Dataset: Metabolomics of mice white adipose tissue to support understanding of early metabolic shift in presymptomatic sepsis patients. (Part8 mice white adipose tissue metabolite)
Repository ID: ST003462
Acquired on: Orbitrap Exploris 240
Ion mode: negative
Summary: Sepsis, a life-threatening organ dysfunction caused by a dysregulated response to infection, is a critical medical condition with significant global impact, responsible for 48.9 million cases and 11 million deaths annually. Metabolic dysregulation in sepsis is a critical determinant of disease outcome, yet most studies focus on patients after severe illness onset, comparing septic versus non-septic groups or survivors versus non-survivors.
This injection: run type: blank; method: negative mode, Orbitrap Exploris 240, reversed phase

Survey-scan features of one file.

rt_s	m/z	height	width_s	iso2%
61	210.950	3.4e5	7	-
61	193.927	2.4e5	4	-
61	148.919	2.3e5	4	-
61	103.931	1.9e5	4	-
61	323.885	1.9e5	2	-
61	192.929	1.8e5	4	-
61	104.929	1.6e5	5	-
61	182.955	1.3e5	5	-
61	341.857	1.3e5	2	-
62	180.973	2.6e6	4	-
62	152.978	5.5e5	4	-
62	228.960	3.4e5	7	-
62	136.984	2.2e5	4	-
65	112.986	2.6e6	4	-
65	155.874	1.3e6	4	-
65	157.872	1.1e6	4	-
65	248.960	5.1e5	3	-
65	394.891	3.6e5	2	-
65	178.880	2.7e5	2	-
65	159.869	2.3e5	4	-
65	98.907	1.9e5	3	-
65	326.903	1.8e5	2	-
66	215.868	1.9e6	2	-
66	125.873	1.6e6	3	-
66	217.865	1.3e6	2	-
66	132.868	1.2e6	8	-
66	134.865	1.1e6	7	-
66	225.897	8.0e5	3	-
66	135.902	7.2e5	3	-
66	136.863	3.9e5	8	-
66	227.894	2.9e5	3	-
66	187.873	2.3e5	5	-
66	219.863	2.1e5	5	-
66	100.934	1.6e5	5	-
67	160.842	2.1e6	3	-
67	162.839	2.1e6	3	31
67	205.840	7.5e5	2	105
67	163.847	3.3e5	2	-
67	161.850	3.2e5	2	-
67	209.834	2.6e5	3	-
67	172.958	2.1e5	3	-
67	126.881	1.6e5	7	-
67	154.947	1.3e5	23	-
68	255.822	3.5e6	3	-
68	257.819	3.4e6	3	-
68	219.845	2.1e6	3	-
68	221.842	1.4e6	3	-
68	259.816	1.2e6	3	-
68	197.808	1.1e6	3	-
68	195.811	9.4e5	3	-
68	315.833	6.5e5	2	-
68	199.805	5.2e5	3	-
68	170.833	4.9e5	3	-
68	317.830	4.5e5	2	-
68	168.836	3.8e5	3	-
68	169.834	3.1e5	2	-
68	265.851	3.1e5	4	-
68	172.830	3.1e5	3	-
68	68.996	2.9e5	5	-
68	258.819	2.4e5	3	-
68	223.839	2.3e5	3	-
68	267.848	2.0e5	3	-
68	261.813	1.5e5	3	-
68	297.823	1.4e5	3	-
68	279.857	1.3e5	3	-
68	174.829	1.3e5	3	-
68	220.845	1.3e5	3	-
68	301.769	1.2e5	2	-
69	178.815	3.6e5	3	-
69	102.949	2.3e5	5	-
69	176.817	2.0e5	3	-
69	180.813	1.7e5	3	-
69	210.950	1.3e5	5	-
69	229.874	4.0e5	5	-
69	256.955	3.7e5	4	-
69	231.871	1.4e5	6	-
69	228.960	1.3e5	4	-
70	239.903	2.0e5	4	-
72	252.916	1.4e5	3	-
72	242.887	1.3e5	3	-
72	102.949	2.7e5	5	-
73	151.077	5.4e5	4	-
74	205.014	1.3e6	3	-
74	204.018	1.0e6	3	-
74	159.008	5.7e5	3	-
74	68.996	4.3e5	5	-
74	105.017	4.3e5	3	-
74	158.012	4.0e5	3	-
74	248.025	2.9e5	3	-
74	202.019	2.8e5	3	-
74	249.021	2.7e5	3	-
74	203.021	2.3e5	3	-
74	239.911	2.1e5	4	45
74	176.979	2.0e5	6	-
74	104.021	2.0e5	3	-
74	249.940	2.0e5	4	-
74	222.985	1.8e5	5	-
74	229.882	1.7e5	4	-
74	220.986	1.4e5	4	-
74	231.879	1.2e5	4	-
